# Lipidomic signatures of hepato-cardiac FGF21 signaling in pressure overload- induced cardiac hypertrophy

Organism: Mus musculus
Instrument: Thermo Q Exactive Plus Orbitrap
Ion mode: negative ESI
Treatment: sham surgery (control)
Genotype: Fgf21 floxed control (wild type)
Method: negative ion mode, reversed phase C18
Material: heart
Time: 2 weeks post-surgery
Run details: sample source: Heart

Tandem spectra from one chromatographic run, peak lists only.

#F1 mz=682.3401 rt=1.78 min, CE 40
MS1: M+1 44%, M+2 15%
strong (>30%): 115.9193 158.9746
medium (5-30%): 130.9821

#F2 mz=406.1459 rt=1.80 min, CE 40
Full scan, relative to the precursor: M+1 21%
strong (>30%): 99.9243
medium (5-30%): 60.0377 72.0499 77.8802 115.1094 115.9195 116.9272 197.0641 376.1367

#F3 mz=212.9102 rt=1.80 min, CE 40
strong (>30%): 118.9228
medium (5-30%): 68.9941 116.9943 144.9895 192.9902 212.9103
weak (<5%): 112.9841 164.9960 172.9848

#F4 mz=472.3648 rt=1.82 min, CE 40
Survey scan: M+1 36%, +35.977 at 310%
strong (>30%): 283.2639
medium (5-30%): 69.2418 127.2815 221.6025 452.2952

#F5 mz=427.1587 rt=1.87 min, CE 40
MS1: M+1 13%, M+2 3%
strong (>30%): 99.9243 115.9193 116.9272
medium (5-30%): 427.1591

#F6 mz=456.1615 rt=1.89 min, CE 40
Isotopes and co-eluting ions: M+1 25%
strong (>30%): 99.9244 115.9194
medium (5-30%): 116.9274 131.9143 410.1564
weak (<5%): 85.9448 383.9092

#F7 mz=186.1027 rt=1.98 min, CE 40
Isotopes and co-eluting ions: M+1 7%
strong (>30%): 186.1029
medium (5-30%): 99.9243 115.9197 145.0762 170.0716
weak (<5%): 92.9942 97.9858 116.9944 127.8882 142.8969 158.8918 166.9920

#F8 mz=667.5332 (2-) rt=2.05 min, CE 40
strong (>30%): 255.2330 667.5347

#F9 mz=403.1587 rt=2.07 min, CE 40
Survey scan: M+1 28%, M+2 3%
strong (>30%): 99.9243 115.9193 116.9271 403.1592

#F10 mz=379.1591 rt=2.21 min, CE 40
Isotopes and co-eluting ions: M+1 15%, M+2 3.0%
strong (>30%): 99.9243 115.9194 116.9272 379.1596
weak (<5%): 290.9865

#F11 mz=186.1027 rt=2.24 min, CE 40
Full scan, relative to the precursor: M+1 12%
strong (>30%): 186.1029
medium (5-30%): 99.9243 115.9192 158.8922 170.0715
weak (<5%): 61.9866 70.0718 100.9445 116.9943 127.8879 142.0393 142.8972 145.0758 166.9917

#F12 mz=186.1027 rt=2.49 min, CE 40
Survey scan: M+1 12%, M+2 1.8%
strong (>30%): 186.1029
medium (5-30%): 99.9241 115.9194 145.0759 170.0712
weak (<5%): 56.9733 116.9944 142.8971 158.8922

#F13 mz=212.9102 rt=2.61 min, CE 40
strong (>30%): 118.9228
medium (5-30%): 68.9941 212.9104

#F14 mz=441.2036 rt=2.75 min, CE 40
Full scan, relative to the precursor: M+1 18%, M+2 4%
strong (>30%): 441.2036
medium (5-30%): 254.1551 294.1503
weak (<5%): 65.9966 86.0243 94.0498 101.0591 310.1566 333.1744 348.1970 365.2141 384.1351 425.5111

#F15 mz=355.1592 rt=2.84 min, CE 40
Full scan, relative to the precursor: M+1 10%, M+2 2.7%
strong (>30%): 99.9243 115.9193 116.9271 355.1595

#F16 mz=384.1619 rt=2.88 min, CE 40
strong (>30%): 99.9243 115.9193 116.9272
medium (5-30%): 255.2338 355.1606 358.1831 384.1636

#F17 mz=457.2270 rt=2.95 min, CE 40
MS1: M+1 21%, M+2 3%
strong (>30%): 115.9193
medium (5-30%): 99.9243 116.9272 172.9537 457.2267

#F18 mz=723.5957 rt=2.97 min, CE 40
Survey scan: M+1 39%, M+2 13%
strong (>30%): 283.2640
medium (5-30%): 723.5967

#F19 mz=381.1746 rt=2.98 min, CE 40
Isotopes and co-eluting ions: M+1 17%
strong (>30%): 99.9244 115.9194 116.9272 381.1753

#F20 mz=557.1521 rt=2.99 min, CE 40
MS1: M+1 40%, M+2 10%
strong (>30%): 99.9243 200.8583
medium (5-30%): 199.8506
weak (<5%): 116.9271

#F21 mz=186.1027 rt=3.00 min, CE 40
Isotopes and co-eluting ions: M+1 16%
strong (>30%): 186.1029
medium (5-30%): 115.9193 116.9946 127.8879 170.0714
weak (<5%): 61.9865 111.8929 116.9679 125.0962 128.8246 142.8972 145.0757 168.0373

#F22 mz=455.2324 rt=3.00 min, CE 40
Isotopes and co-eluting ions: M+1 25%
strong (>30%): 113.9249
medium (5-30%): 114.9327 170.9594 455.2305
weak (<5%): 97.9298 115.9194

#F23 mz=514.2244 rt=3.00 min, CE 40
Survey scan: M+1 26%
strong (>30%): 99.9244 185.9618
medium (5-30%): 100.9412 106.9962 115.9192 116.9270 156.8942 213.8539 283.2639 424.2284 483.8694

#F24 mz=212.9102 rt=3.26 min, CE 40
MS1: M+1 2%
strong (>30%): 118.9228
medium (5-30%): 112.9841 192.9902 212.9104
weak (<5%): 68.9940

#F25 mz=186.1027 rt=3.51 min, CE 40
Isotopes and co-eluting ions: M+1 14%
strong (>30%): 186.1028
medium (5-30%): 99.9244 115.9193 170.0715
weak (<5%): 61.9868 70.0684 92.9939 116.9945 120.0652 127.8877 142.8966 145.0754 158.8921

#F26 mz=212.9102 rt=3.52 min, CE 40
strong (>30%): 118.9229
medium (5-30%): 68.9942 192.9900 212.9104
weak (<5%): 112.9840

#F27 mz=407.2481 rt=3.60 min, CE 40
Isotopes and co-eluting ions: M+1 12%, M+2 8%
strong (>30%): 363.1862
medium (5-30%): 147.0833 407.2489

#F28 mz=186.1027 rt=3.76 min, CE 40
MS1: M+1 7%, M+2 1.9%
strong (>30%): 186.1029
medium (5-30%): 99.9240 115.9193 145.0758 170.0713
weak (<5%): 61.9867 70.0691 92.9943 100.9445 101.9222 116.9943 127.8881 142.8968 158.8919

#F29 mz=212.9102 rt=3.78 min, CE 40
strong (>30%): 118.9229
medium (5-30%): 68.9942 164.9961 192.9904 212.9106
weak (<5%): 144.9893

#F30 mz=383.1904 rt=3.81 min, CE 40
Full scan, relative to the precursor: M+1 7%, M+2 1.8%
strong (>30%): 99.9243 115.9193 116.9272 383.1908

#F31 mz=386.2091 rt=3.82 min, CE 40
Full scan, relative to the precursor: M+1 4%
strong (>30%): 99.9243 115.9193 116.9272 386.2097

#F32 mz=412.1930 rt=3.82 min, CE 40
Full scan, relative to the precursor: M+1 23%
strong (>30%): 99.9244 115.9193 116.9272
medium (5-30%): 283.2647 292.7242 383.1889 386.2129 412.1933
weak (<5%): 84.0052 97.1294 293.7553 389.9972

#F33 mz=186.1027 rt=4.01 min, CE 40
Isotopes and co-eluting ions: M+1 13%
strong (>30%): 186.1028
medium (5-30%): 99.9244 115.9194 145.0757 170.0714
weak (<5%): 70.0698 92.9938 100.9446 116.9944 117.1101 142.8967

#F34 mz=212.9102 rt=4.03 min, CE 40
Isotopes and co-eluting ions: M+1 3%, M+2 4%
strong (>30%): 118.9229
medium (5-30%): 112.9841 192.9901 212.9105
weak (<5%): 68.9941

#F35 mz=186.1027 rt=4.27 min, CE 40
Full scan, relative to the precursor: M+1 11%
strong (>30%): 186.1029
medium (5-30%): 99.9244 115.9194 170.0716
weak (<5%): 61.9867 100.9445 101.9227 116.9943 127.8879 142.8968 145.0755 158.8924

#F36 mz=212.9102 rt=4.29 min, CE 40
strong (>30%): 118.9228
medium (5-30%): 192.9907 212.9106
weak (<5%): 112.9844

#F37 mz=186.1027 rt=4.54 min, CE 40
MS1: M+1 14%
strong (>30%): 186.1029
medium (5-30%): 99.9244 115.9193 145.0760 170.0713
weak (<5%): 61.9868 70.0685 92.9943 111.8930 116.9943 127.8884 142.8965 158.8918 166.9916

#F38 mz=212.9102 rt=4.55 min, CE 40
strong (>30%): 118.9229
medium (5-30%): 68.9941 144.9898 192.9903 212.9107

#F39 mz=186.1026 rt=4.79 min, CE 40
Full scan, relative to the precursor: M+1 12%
strong (>30%): 186.1028
medium (5-30%): 68.9507 99.9244 115.9193 116.9946 170.0714
weak (<5%): 61.9867 97.9296 101.9225 111.8930 127.8879 145.0760 158.8916 166.9917

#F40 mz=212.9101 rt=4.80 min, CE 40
strong (>30%): 118.9229
medium (5-30%): 192.9904 212.9105
weak (<5%): 116.9944

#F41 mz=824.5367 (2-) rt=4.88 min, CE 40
strong (>30%): 764.5167
medium (5-30%): 227.2015 228.2050 279.2331 284.2473 327.2326 328.2367 329.2394 763.5151
weak (<5%): 229.2088

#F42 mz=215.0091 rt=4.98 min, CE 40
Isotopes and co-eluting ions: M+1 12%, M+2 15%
strong (>30%): 215.0099
medium (5-30%): 116.9944 144.0080 166.9914 194.9866
weak (<5%): 111.0037 115.9192 120.9211 128.9940 147.0045 154.9929 175.0006 186.1765 195.0061

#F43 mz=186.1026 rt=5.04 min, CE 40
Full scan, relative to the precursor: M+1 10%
strong (>30%): 186.1029
medium (5-30%): 99.9242 115.9193 116.9944 145.0760 170.0715
weak (<5%): 92.9940 111.8936 127.8879 142.8973 158.8924 166.9921

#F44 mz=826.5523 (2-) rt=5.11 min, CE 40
strong (>30%): 279.2328 280.2358 766.5324
medium (5-30%): 277.2174 278.2208 281.2390 765.5303
weak (<5%): 1414.6395

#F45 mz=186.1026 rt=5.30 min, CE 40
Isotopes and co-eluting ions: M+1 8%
strong (>30%): 186.1028
medium (5-30%): 116.9943 145.0759 158.8922 170.0712
weak (<5%): 67.0197 92.9942 97.9299 99.9248 118.9255 142.8969

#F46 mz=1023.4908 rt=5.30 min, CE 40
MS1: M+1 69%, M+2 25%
strong (>30%): 90.9222 90.9319 91.9298 149.9357 193.9264
medium (5-30%): 89.9241 93.9456 107.9247 109.9405 146.9221 147.9197 170.0574 192.9285 215.7891

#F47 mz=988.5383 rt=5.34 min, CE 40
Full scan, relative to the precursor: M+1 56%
strong (>30%): 115.9193
medium (5-30%): 158.9745

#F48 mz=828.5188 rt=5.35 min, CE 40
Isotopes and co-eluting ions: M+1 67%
strong (>30%): 327.2333 828.5256
medium (5-30%): 78.9572 97.0635 148.9153 191.8446 204.7560 283.2436 320.3909

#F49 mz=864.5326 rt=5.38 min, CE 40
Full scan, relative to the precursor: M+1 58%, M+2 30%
strong (>30%): 279.2335 327.2341 814.5480
medium (5-30%): 65.9020 78.9573 166.1763 171.0006 178.1801 201.9468 226.0913 255.2340 291.8180 346.1298 783.4404

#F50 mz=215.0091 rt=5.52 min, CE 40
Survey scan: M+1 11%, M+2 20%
strong (>30%): 215.0100
medium (5-30%): 116.9943 144.0077 166.9916 194.9870
weak (<5%): 59.9363 126.9986 128.9950 130.9940 147.0051 171.0191 174.9997 195.0053

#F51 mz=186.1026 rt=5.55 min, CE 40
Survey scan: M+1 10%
strong (>30%): 186.1029
medium (5-30%): 99.9244 170.0712
weak (<5%): 70.0609 92.9942 113.0162 115.9193 116.9943 127.8882 142.8972 145.0760 166.9912

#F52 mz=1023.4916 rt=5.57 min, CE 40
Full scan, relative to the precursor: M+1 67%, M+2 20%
strong (>30%): 90.9221 90.9320 91.9297 149.9358 193.9259
medium (5-30%): 93.9455 107.9249 109.9404 146.9225 147.9201 192.9271 249.1482 259.7561 691.6656

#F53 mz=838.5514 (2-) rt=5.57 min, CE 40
strong (>30%): 778.5319
medium (5-30%): 241.2171 242.2205 243.2242 284.2465 327.2327 328.2366 329.2407 777.5310

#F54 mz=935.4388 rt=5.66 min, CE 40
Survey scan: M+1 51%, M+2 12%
strong (>30%): 78.9575 579.2018
medium (5-30%): 140.0105 196.0373 252.9562 270.9679 279.2335 476.2790 533.1939 535.2071 627.2067 843.4236
weak (<5%): 152.0107 288.9766

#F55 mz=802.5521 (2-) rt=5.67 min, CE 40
strong (>30%): 279.2324 280.2362 742.5323
medium (5-30%): 253.2172 254.2209 255.2244 281.2381 741.5296

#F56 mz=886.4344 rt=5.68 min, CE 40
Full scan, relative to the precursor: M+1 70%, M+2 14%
strong (>30%): 78.9575 99.9242 179.8912 196.8941 886.4359
medium (5-30%): 115.9193 141.9589 152.9948 180.8988 279.2326 542.1979 784.4868 826.3890 868.4302

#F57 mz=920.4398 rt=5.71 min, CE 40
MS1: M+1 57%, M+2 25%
strong (>30%): 78.9574 99.9245 179.8916 196.8940 255.2338 920.4349
medium (5-30%): 115.9193 180.8998 190.9830 236.7301 257.1385 330.6956 719.0721 841.1213

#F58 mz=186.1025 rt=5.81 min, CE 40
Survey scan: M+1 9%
strong (>30%): 186.1028
medium (5-30%): 158.8911 170.0717
weak (<5%): 50.9066 90.0036 116.9948 122.8603 142.8967 145.0755 166.9919

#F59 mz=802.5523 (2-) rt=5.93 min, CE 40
strong (>30%): 742.5326 802.5413
medium (5-30%): 253.2172 255.2333 256.2366 257.2395 267.2336 277.2177 278.2207 279.2334 280.2363 281.2406 327.2322 741.5323

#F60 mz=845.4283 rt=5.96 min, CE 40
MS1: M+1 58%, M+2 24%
strong (>30%): 78.9575 115.9189 179.8912 845.4272
medium (5-30%): 99.9241 116.9272 138.0266 152.9948 180.8992 196.8948 236.9271 255.2330 452.4209 827.4202
